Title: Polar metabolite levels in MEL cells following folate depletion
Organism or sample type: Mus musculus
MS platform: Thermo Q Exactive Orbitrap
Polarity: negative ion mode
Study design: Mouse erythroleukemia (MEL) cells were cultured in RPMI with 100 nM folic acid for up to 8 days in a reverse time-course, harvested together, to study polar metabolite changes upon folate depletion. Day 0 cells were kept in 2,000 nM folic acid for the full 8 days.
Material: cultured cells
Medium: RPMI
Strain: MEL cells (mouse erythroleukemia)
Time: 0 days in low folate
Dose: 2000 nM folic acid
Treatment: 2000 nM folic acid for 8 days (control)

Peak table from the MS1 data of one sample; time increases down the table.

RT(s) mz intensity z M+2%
1149 97.525 1.4e5 - -
1151 228.942 5.8e5 - -
1151 315.903 3.3e5 - -
1151 979.684 3.0e5 - -
1151 420.866 3.0e5 - -
1151 202.953 2.7e5 - -
1151 189.010 2.4e5 - -
1151 146.980 2.1e5 - -
1151 296.920 2.0e5 - -
1151 349.391 1.9e5 - -
1151 576.804 1.7e5 - -
1151 392.856 1.4e5 - -
1152 732.765 5.6e5 - -
1152 697.444 4.3e5 - -
1152 505.835 4.2e5 - -
1152 417.857 3.0e5 - -
1152 228.958 2.4e5 - -
1152 123.004 2.2e5 - -
1152 614.305 2.1e5 - -
1152 452.854 1.6e5 - -
1154 311.892 5.0e5 - -
1154 333.900 2.8e5 - -
1154 454.854 2.3e5 - -
1154 662.775 2.0e5 - -
1154 186.973 1.6e5 - -
1154 188.924 1.5e5 - -
1155 334.881 4.1e5 - -
1155 386.882 3.7e5 - -
1155 294.882 1.9e5 - -
1155 96.978 1.9e5 - -
1155 394.853 1.8e5 - -
1156 122.964 4.2e5 - -
1156 346.889 2.6e5 - -
1156 478.859 2.5e5 - -
1156 228.916 2.5e5 - -
1156 123.014 1.9e5 - -
1156 122.932 1.5e5 - -
1156 101.020 1.4e5 - -
1156 81.991 1.3e5 - -
1158 163.964 4.8e5 - -
1158 372.895 3.4e5 - -
1158 472.850 1.6e5 - -
1158 412.888 1.3e5 - -
1158 140.934 9.4e4 - -
1159 397.861 3.7e5 - -
1159 99.009 1.4e5 - -
1159 288.888 1.3e5 - -
1161 100.989 2.9e5 - -
1161 450.843 2.3e5 - -
1161 75.009 1.2e5 - -
1162 228.923 3.3e5 - -
1162 306.923 2.6e5 - -
1162 311.939 1.0e5 - -
1162 232.925 1.0e5 - -
1163 138.942 5.8e5 - -
1163 779.736 1.9e5 - -
1163 900.700 1.2e5 - -
1165 116.960 4.9e5 - -
1165 262.908 2.9e5 - -
1166 266.930 4.6e5 - -
1166 620.787 4.1e5 - -
1166 567.804 3.1e5 - -
1166 134.986 2.3e5 - -
1166 356.376 2.0e5 - -
1166 434.845 1.7e5 - -
1166 832.717 1.6e5 - -
1166 799.732 1.4e5 - -
1166 162.952 1.0e5 - -
1166 830.056 1.0e5 - -
1166 794.735 9.6e4 - -
1166 156.956 9.3e4 - -
1166 160.965 7.7e4 - -
1168 673.771 3.7e5 - -
1168 640.784 3.4e5 - -
1168 726.753 3.1e5 - -
1168 946.672 2.9e5 - -
1168 693.767 2.8e5 - -
1168 746.749 2.2e5 - -
1168 409.358 1.6e5 - -
1168 668.767 1.4e5 - -
1169 840.708 4.9e5 - -
1169 156.944 4.8e5 - -
1169 587.800 3.2e5 - -
1169 524.807 1.1e5 - -
1169 101.014 7.0e4 - -
1169 196.936 6.4e4 - -
1169 514.821 5.3e4 - -
1169 194.953 5.3e4 - -
1169 180.959 5.3e4 - -
1171 734.740 3.3e5 - -
1171 342.885 3.0e5 - -
1171 116.929 2.0e5 - -
1171 681.758 1.8e5 - -
1171 595.787 1.7e5 - -
1171 648.771 1.5e5 - -
1171 787.724 1.3e5 - -
1171 701.754 1.3e5 - -
1171 392.882 1.2e5 - -
1171 469.826 1.2e5 - -
1171 376.372 9.4e4 - -
1171 564.799 7.3e4 - -
1171 140.966 7.0e4 - -
1171 494.834 6.7e4 - -
1171 454.841 5.3e4 - -
1172 383.857 2.8e5 - -
1172 500.827 2.2e5 - -
1172 293.900 1.1e5 - -
1172 962.646 1.0e5 - -
1172 636.761 1.0e5 - -
1172 689.745 9.1e4 - -
1172 575.791 8.7e4 - -
1172 388.869 8.2e4 - -
1172 603.774 7.9e4 - -
1172 498.847 6.3e4 - -
1172 107.934 4.7e4 - -
1172 394.863 3.5e4 - -
1173 363.861 4.6e5 1 -
1173 284.899 3.8e5 - -
1173 644.749 3.7e5 - -
1173 578.776 3.0e5 - -
1173 371.848 2.6e5 1 -
1173 750.716 2.4e5 - -
1173 856.681 2.2e5 - -
1173 391.845 1.7e5 - -
1173 326.910 1.5e5 - -
1173 872.654 1.3e5 - -
1173 656.757 1.0e5 - -
1173 540.780 8.3e4 - -
1173 684.742 7.5e4 - -
1173 591.765 7.4e4 - -
1173 978.619 6.1e4 - -
1173 583.777 6.0e4 - -
1173 253.907 5.7e4 - -
1173 372.880 4.4e4 - -
1175 424.830 4.0e5 - -
1175 288.897 3.7e5 - -
1175 220.945 2.3e5 - -
1175 286.917 2.2e5 - -
1175 516.800 1.8e5 - -
1175 594.750 1.8e5 - -
1175 766.689 1.4e5 - -
1175 282.904 1.4e5 - -
1175 474.808 1.3e5 - -
1175 101.981 1.0e5 - -
1175 322.897 9.0e4 - -
1175 328.890 8.3e4 - -
1175 278.882 7.0e4 - -
1175 700.717 5.6e4 - -
1175 166.023 5.4e4 - -
1175 180.933 4.1e4 - -
1176 488.784 5.0e5 - -
1176 554.757 3.3e5 - -
1176 222.924 2.5e5 - -
1176 660.722 2.1e5 - -
1176 440.804 2.1e5 - -
1176 379.835 1.8e5 - -
1176 140.946 1.3e5 - -
1176 782.664 1.2e5 - -
1176 556.755 9.1e4 - -
1176 344.854 8.2e4 - -
1176 138.947 7.9e4 - -
1176 410.836 5.7e4 - -
1176 404.843 5.7e4 - -
1176 309.874 5.0e4 - -
1176 266.915 4.8e4 - -
1176 174.017 4.1e4 - -
1178 532.774 2.2e5 - -
1178 676.699 2.1e5 - -
1178 238.890 1.9e5 - -
1178 302.891 1.6e5 - -
1178 610.726 1.3e5 - -
1178 692.673 1.3e5 - -
1178 490.782 1.1e5 - -
1178 798.637 1.1e5 - -
1178 348.876 7.9e4 - -
1178 269.881 6.5e4 - -
1178 360.828 6.1e4 - -
1178 654.712 5.4e4 - -
1178 308.883 3.7e4 - -
1179 504.758 3.8e5 - -
1179 570.731 3.0e5 - -
1179 161.958 2.4e5 - -
1179 548.748 1.6e5 - -
1179 506.756 1.3e5 - -
1179 708.646 1.0e5 - -
1179 814.612 9.1e4 - -
1179 572.729 8.4e4 - -
1179 364.851 8.4e4 - -
1179 306.869 8.4e4 - -
1179 198.963 7.8e4 - -
1179 344.864 7.2e4 - -
1179 358.858 6.8e4 - -
1179 670.688 5.7e4 - -
1179 612.724 5.7e4 - -
1179 300.874 4.9e4 - -
1179 221.155 3.1e4 - -
1181 304.871 5.5e5 - -
1181 586.705 2.9e5 - -
1181 216.932 2.1e5 - -
1181 116.955 1.7e5 - -
1181 158.951 1.4e5 - -
1181 187.935 1.3e5 - -
1181 426.810 1.3e5 - -
1181 626.699 1.1e5 - -
1181 522.730 1.1e5 - -
1181 202.941 9.2e4 - -
1181 588.703 9.0e4 - -
1181 830.584 7.6e4 - -
1181 846.560 6.8e4 - -
1181 550.746 5.2e4 - -
1181 399.797 5.1e4 - -
1181 112.963 3.6e4 - -
1182 400.792 3.9e5 - -
1182 520.732 2.9e5 - -
1182 180.953 1.9e5 - -
1182 404.828 1.9e5 - -
1182 564.723 1.9e5 - -
1182 244.932 1.2e5 - -
1182 724.619 9.4e4 - -
1182 238.898 9.1e4 - -
1182 456.778 9.1e4 - -
1182 220.897 8.9e4 - -
1182 642.673 8.3e4 - -
1182 194.909 7.8e4 - -
1182 566.722 7.5e4 - -
1182 444.782 6.7e4 - -
1182 686.663 6.0e4 - -
1182 658.646 5.8e4 - -
1182 472.752 5.6e4 - -
1182 360.838 5.3e4 - -
1182 346.823 5.2e4 - -
1182 83.014 4.1e4 - -
1182 420.816 4.1e4 - -
1182 284.887 4.0e4 - -
1184 442.784 2.9e5 - -
1184 282.889 1.9e5 - -
1184 604.677 1.3e5 - -
1184 125.900 6.3e4 - -
1184 484.736 5.2e4 - -
1185 602.679 2.3e5 - -
1185 298.878 1.4e5 - -
1185 382.845 9.8e4 - -
1185 702.637 9.3e4 - -
1185 280.851 8.8e4 - -
1185 116.993 7.3e4 - -
1185 862.534 6.8e4 - -
1185 376.812 6.6e4 - -
1185 203.909 6.5e4 - -
1185 341.822 5.6e4 - -
1185 704.637 5.5e4 - -
1185 402.790 4.1e4 - -
1185 324.841 2.9e4 - -
1186 580.697 2.6e5 - -
1186 536.705 2.6e5 - -
1186 422.799 1.9e5 - -
1186 318.865 1.5e5 - -
1186 582.695 1.4e5 - -
1186 538.704 1.2e5 - -
1186 285.855 1.2e5 - -
1186 166.055 1.2e5 - -
1186 236.919 1.1e5 - -
1186 224.884 9.2e4 - -
1186 160.956 9.0e4 - -
1186 380.824 8.1e4 - -
1186 504.784 7.7e4 - -
1186 740.592 6.9e4 - -
1186 680.655 6.5e4 - -
1186 194.938 5.9e4 - -
1186 840.552 5.9e4 - -
1186 880.505 5.7e4 - -
1186 324.857 5.3e4 - -
1186 864.533 5.0e4 - -
1186 858.524 4.6e4 - -
1186 742.592 4.2e4 - -
1186 141.067 4.1e4 - -
1186 116.950 2.8e4 - -
1188 618.654 2.8e5 - -
1188 98.949 1.2e5 - -
1188 362.797 1.0e5 - -
1188 400.817 1.0e5 - -
1188 360.864 8.5e4 - -
1188 154.909 7.1e4 - -
1188 758.567 5.9e4 - -
1188 158.912 5.5e4 - -
1188 522.756 5.3e4 - -
1188 418.822 4.8e4 - -
1188 116.952 4.5e4 - -
1188 560.713 4.5e4 - -
1188 114.926 3.6e4 - -
1188 542.739 3.6e4 - -
1188 660.671 3.5e4 - -
1188 217.920 3.5e4 - -
1188 682.655 3.1e4 - -
1188 220.997 2.8e4 - -
1188 160.895 2.7e4 - -
1188 173.083 2.5e4 - -
1188 154.865 2.4e4 - -
1189 458.758 4.6e5 - -
1189 596.671 3.5e5 - -
1189 177.932 3.0e5 - -
1189 460.756 2.0e5 - -
1189 552.679 1.8e5 - -
1189 620.653 1.4e5 - -
1189 520.757 1.4e5 - -
1189 236.872 1.2e5 - -
1189 334.840 1.1e5 - -
1189 718.611 1.1e5 - -
1189 115.976 9.5e4 - -
1189 340.831 9.1e4 - -
1189 658.672 7.6e4 - -
1189 856.525 6.7e4 - -
1189 374.832 6.6e4 - -
1189 516.684 6.3e4 - -
1189 576.687 5.9e4 - -
1189 234.904 5.8e4 - -
1189 836.543 5.7e4 - -
1189 100.965 5.0e4 - -
1189 184.936 4.6e4 - -
1189 674.621 4.5e4 - -
1189 642.698 3.6e4 - -
1189 236.984 3.6e4 - -
1189 357.796 3.6e4 - -
1189 622.651 3.3e4 - -
1189 74.974 3.0e4 - -
1189 462.754 2.9e4 - -
1189 796.588 2.7e4 - -
1191 172.926 4.8e5 - -
1191 254.872 3.6e5 - -
1191 240.858 3.1e5 - -
1191 232.906 2.4e5 - -
1191 314.852 1.7e5 - -
1191 158.971 1.3e5 - -
1191 117.955 1.1e5 - -
1191 301.829 1.1e5 - -
1191 734.585 1.1e5 - -
1191 696.630 9.6e4 - -
1191 500.709 7.4e4 - -
1191 698.628 6.6e4 - -
1191 570.653 5.4e4 - -
1191 874.498 5.3e4 - -
1191 161.945 4.9e4 - -
1191 896.480 4.0e4 - -
1191 478.728 4.0e4 - -
1191 90.936 3.8e4 - -
1191 888.471 3.7e4 - -
1192 512.687 5.3e5 1 60
1192 536.731 2.5e5 - -
1192 634.628 2.4e5 - -
1192 612.646 2.0e5 - -
1192 598.669 1.7e5 - -
1192 650.601 1.2e5 - -
1192 636.690 1.2e5 - -
1192 340.815 1.2e5 - -
1192 378.771 1.2e5 - -
1192 574.688 1.2e5 - -
1192 614.645 1.1e5 - -
1192 558.715 1.1e5 - -
1192 141.974 9.8e4 - -
1192 554.679 9.6e4 - -
1192 256.871 9.2e4 - -
1192 568.654 8.6e4 - -
1192 418.764 8.2e4 - -
1192 150.948 7.9e4 - -
1192 252.893 7.5e4 - -
1192 774.541 7.4e4 - -
1192 712.603 7.3e4 - -
1192 756.569 7.0e4 - -
1192 434.738 6.4e4 - -
1192 720.609 6.3e4 - -
1192 392.787 6.2e4 - -
1192 872.499 6.0e4 - -
1192 202.902 5.4e4 - -
1192 270.849 5.3e4 - -
1192 498.776 5.0e4 - -
1192 134.926 4.9e4 - -
1192 620.717 4.7e4 - -
1192 910.455 4.2e4 - -
1192 692.593 3.3e4 - -
1192 232.894 3.1e4 - -
1194 74.968 5.2e5 - -
1194 474.732 5.0e5 1 48
1194 398.820 3.4e5 - -
1194 196.927 1.9e5 - -
1194 218.915 1.6e5 - -
1194 538.730 1.5e5 - -
1194 296.825 1.2e5 - -
1194 674.648 9.0e4 - -
1194 676.646 8.4e4 - -
1194 736.583 7.4e4 - -
1194 772.542 6.8e4 - -
1194 440.772 6.7e4 - -
1194 894.480 6.2e4 - -
1194 818.568 6.2e4 - -
1194 256.862 5.0e4 - -
1194 638.689 4.7e4 - -
1194 752.559 4.7e4 - -
1194 132.937 4.4e4 - -
1194 597.673 4.2e4 - -
1194 120.962 3.2e4 - -
1194 518.737 3.2e4 - -
